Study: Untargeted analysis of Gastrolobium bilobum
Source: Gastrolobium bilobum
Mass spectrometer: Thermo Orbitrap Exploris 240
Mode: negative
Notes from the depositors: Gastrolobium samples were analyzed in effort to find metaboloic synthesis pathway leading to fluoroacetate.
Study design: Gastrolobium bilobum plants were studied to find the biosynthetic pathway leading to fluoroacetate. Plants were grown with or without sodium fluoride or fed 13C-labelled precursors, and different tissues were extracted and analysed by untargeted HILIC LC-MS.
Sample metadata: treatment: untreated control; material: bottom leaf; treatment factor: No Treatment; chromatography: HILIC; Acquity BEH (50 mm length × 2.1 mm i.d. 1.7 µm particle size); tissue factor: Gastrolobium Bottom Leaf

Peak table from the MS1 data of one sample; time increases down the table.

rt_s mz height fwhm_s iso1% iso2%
74 326.1092 8.6e4 3 - -
74 215.8805 7.7e4 4 - -
74 358.0813 6.3e4 2 - -
74 89.0244 4.8e5 8 - -
74 309.1191 9.8e4 1 - -
74 328.1250 8.8e4 3 - -
74 209.9189 4.9e4 2 - -
75 478.1567 3.0e5 2 24 -
75 569.2644 7.4e4 2 - -
75 441.1613 2.3e5 3 27 -
75 506.1882 1.1e5 2 28 -
75 431.1326 9.3e4 2 - -
75 489.1976 7.3e4 2 - -
75 458.1516 5.0e5 2 15 -
75 323.1349 2.0e5 7 - -
75 189.0768 1.6e5 2 - -
75 227.0602 7.9e4 8 - -
75 433.1308 4.7e4 1 - -
75 568.2612 2.7e5 2 - -
75 551.2710 2.5e5 1 29 -
75 311.1348 7.7e4 5 - -
75 547.1570 6.7e4 4 - -
75 541.2421 5.7e4 1 - -
75 197.0092 5.4e4 2 - -
75 495.1468 1.1e5 3 - -
75 191.9322 6.3e4 7 - -
75 338.8593 5.1e4 4 - -
75 153.9000 4.9e4 4 - -
75 439.1816 8.3e4 2 - -
75 188.9494 4.9e4 4 - -
75 307.8560 4.7e4 3 - -
76 163.9858 6.9e4 5 - -
76 456.1721 1.4e5 1 - -
76 361.1086 8.2e4 2 - -
76 171.9469 4.9e4 3 - -
76 376.8125 6.8e4 2 - -
76 405.0061 5.8e4 4 - -
76 369.1402 4.6e5 3 21 -
76 437.1275 3.0e5 3 16 -
76 359.1116 2.3e5 3 - -
76 192.9287 1.5e5 14 - -
76 388.8417 4.9e4 3 - -
76 161.0820 1.1e5 3 - -
76 487.1245 6.2e4 3 - -
76 195.8553 4.9e4 5 - -
76 228.9994 1.2e5 2 - -
77 381.1153 5.5e4 3 - -
77 360.0549 4.7e5 2 - -
77 291.0358 1.1e5 2 - -
77 68.9958 1.1e5 1 - -
77 410.0515 1.1e5 2 - -
77 73.0294 1.1e5 1 - -
77 427.1818 9.9e4 2 - -
77 172.9543 5.2e4 3 - -
77 206.9153 2.5e5 3 - -
77 444.1724 1.9e5 2 - -
77 465.1442 8.6e4 3 - -
77 201.9969 8.5e4 2 - -
78 216.9441 4.7e5 3 9 11
78 284.0356 2.5e5 2 - -
78 301.0154 1.9e5 2 - -
78 311.0623 1.3e5 2 - -
78 208.9124 8.7e4 2 - -
78 361.0585 7.8e4 2 - -
78 470.1880 5.4e4 2 - -
78 308.0622 5.1e4 2 - -
78 61.9894 4.7e4 1 - -
78 257.9473 9.8e4 2 - -
78 242.8920 8.4e4 3 - -
78 362.1095 7.3e4 3 - -
78 350.0729 2.5e5 2 12 -
78 505.2293 2.1e5 2 26 -
78 73.0295 1.2e5 1 - -
78 288.9653 1.2e5 2 - -
78 519.1720 8.5e4 1 - -
78 448.1542 8.5e4 2 - -
78 257.0280 6.9e4 2 - -
78 436.0732 6.3e4 1 - -
78 216.9154 6.1e4 2 - -
78 417.1537 6.0e4 1 - -
78 233.9359 1.3e5 4 - -
78 356.1199 1.3e5 2 - -
78 68.9958 1.1e5 2 - -
78 269.9109 7.5e4 2 - -
78 423.1793 1.9e5 2 - -
78 297.0463 1.6e5 2 - -
78 362.8747 1.4e5 3 - -
78 284.9317 7.1e4 4 - -
78 279.0361 6.7e4 2 - -
78 185.0067 6.6e4 2 - -
78 231.0122 6.3e4 2 - -
78 244.8890 6.1e4 3 - -
78 121.0393 4.8e4 1 - -
78 339.1296 9.8e4 2 - -
78 214.9177 8.3e4 3 - -
78 491.2134 5.6e4 2 - -
78 295.0308 4.7e5 4 15 -
78 478.1567 3.1e5 1 31 -
78 461.1668 1.6e5 1 - -
78 379.0995 1.5e5 3 - -
78 297.0827 9.3e4 1 - -
78 501.1957 8.6e4 1 - -
78 425.1765 6.8e4 2 - -
78 185.9261 6.5e4 5 - -
79 495.1465 1.0e5 1 - -
79 274.9497 6.2e4 1 - -
79 424.1828 4.8e4 2 - -
79 348.1299 4.7e4 1 - -
79 189.0041 5.4e5 2 - -
79 59.0138 2.4e5 3 - -
79 192.8905 5.0e4 4 - -
79 202.9285 1.3e5 4 - -
79 227.0564 8.7e4 4 - -
79 192.8997 7.7e4 3 - -
79 553.2868 5.8e4 2 - -
79 259.8162 5.6e4 2 - -
79 104.0070 4.8e4 4 - -
79 288.9290 9.8e4 2 - -
79 381.0312 7.3e4 2 - -
79 71.0139 5.9e4 2 - -
79 162.8935 4.7e4 12 - -
79 255.8222 1.9e5 1 - -
79 161.0092 1.7e5 3 - -
79 343.0802 1.7e5 2 - -
79 141.8681 1.5e5 9 - -
79 565.2860 5.2e4 1 - -
79 224.0047 2.5e5 3 - -
79 257.8192 2.0e5 1 - -
79 214.9965 1.5e5 3 - -
79 261.8924 9.6e4 2 - -
79 197.8523 9.3e4 5 - -
79 231.9371 7.9e4 1 - -
79 195.8553 7.0e4 4 - -
79 217.0298 6.9e4 2 - -
79 263.8894 6.8e4 2 - -
79 202.0179 6.8e4 1 - -
79 283.0309 5.8e4 2 - -
79 467.2137 5.5e4 1 - -
79 159.8787 5.0e4 6 - -
79 242.0154 4.0e5 3 - -
79 189.0768 1.7e5 2 - -
79 205.9942 1.0e5 3 - -
79 351.0570 7.6e4 2 - -
80 353.1090 3.9e5 2 14 -
80 159.0299 1.9e5 3 - -
80 215.0328 1.6e5 2 - -
80 170.8333 1.4e5 9 - -
80 177.0629 1.1e5 2 - -
80 348.8590 8.8e4 4 - -
80 421.0963 6.6e4 3 - -
80 318.7373 5.7e4 3 - -
80 343.0094 5.4e4 3 - -
80 343.0461 5.3e4 2 - -
80 297.1192 3.9e5 2 14 -
80 191.8551 3.7e5 15 - -
80 316.7391 9.7e4 6 - -
80 365.1067 9.1e4 2 - -
80 208.0615 5.9e4 3 - -
80 427.1616 5.1e4 1 - -
80 475.1821 2.2e5 1 32 -
80 179.0561 1.2e5 2 - -
80 281.0511 5.0e4 2 - -
80 293.0490 1.9e5 3 - -
80 293.0127 1.9e5 4 - -
80 287.0903 1.5e5 2 - -
80 371.1026 1.0e5 2 - -
80 146.9234 9.9e4 12 - -
80 149.0456 6.3e4 3 - -
80 304.0287 6.1e4 7 - -
80 68.0142 5.4e4 6 - -
80 345.0774 4.9e4 1 - -
80 314.1093 5.0e5 2 13 -
80 190.8586 8.2e4 5 - -
80 455.1773 6.7e4 1 - -
80 191.9321 5.6e4 5 - -
80 289.0874 4.8e4 2 - -
80 328.1251 1.3e5 2 - -
80 492.1360 8.5e4 2 - -
80 475.1462 7.4e4 1 - -
80 472.1672 6.5e4 1 - -
80 159.8868 7.0e4 4 - -
80 61.9893 5.9e4 1 - -
80 301.1057 5.3e4 2 - -
81 311.1348 1.7e5 2 - -
81 68.9957 1.3e5 2 - -
81 470.1880 1.1e5 1 - -
81 401.1454 5.2e4 1 - -
81 437.1221 3.1e5 1 21 40
81 515.1386 1.1e5 1 - -
81 453.1981 1.0e5 1 - -
81 466.1930 7.1e4 3 - -
81 325.1843 6.7e4 2 - -
81 437.1582 4.7e4 1 - -
81 366.8571 1.1e5 5 - -
81 442.1569 7.1e4 1 - -
81 505.1564 4.9e4 1 - -
81 144.9918 4.8e4 7 - -
81 175.9812 5.4e4 2 - -
81 391.1150 5.0e4 2 - -
81 215.8805 4.9e4 4 - -
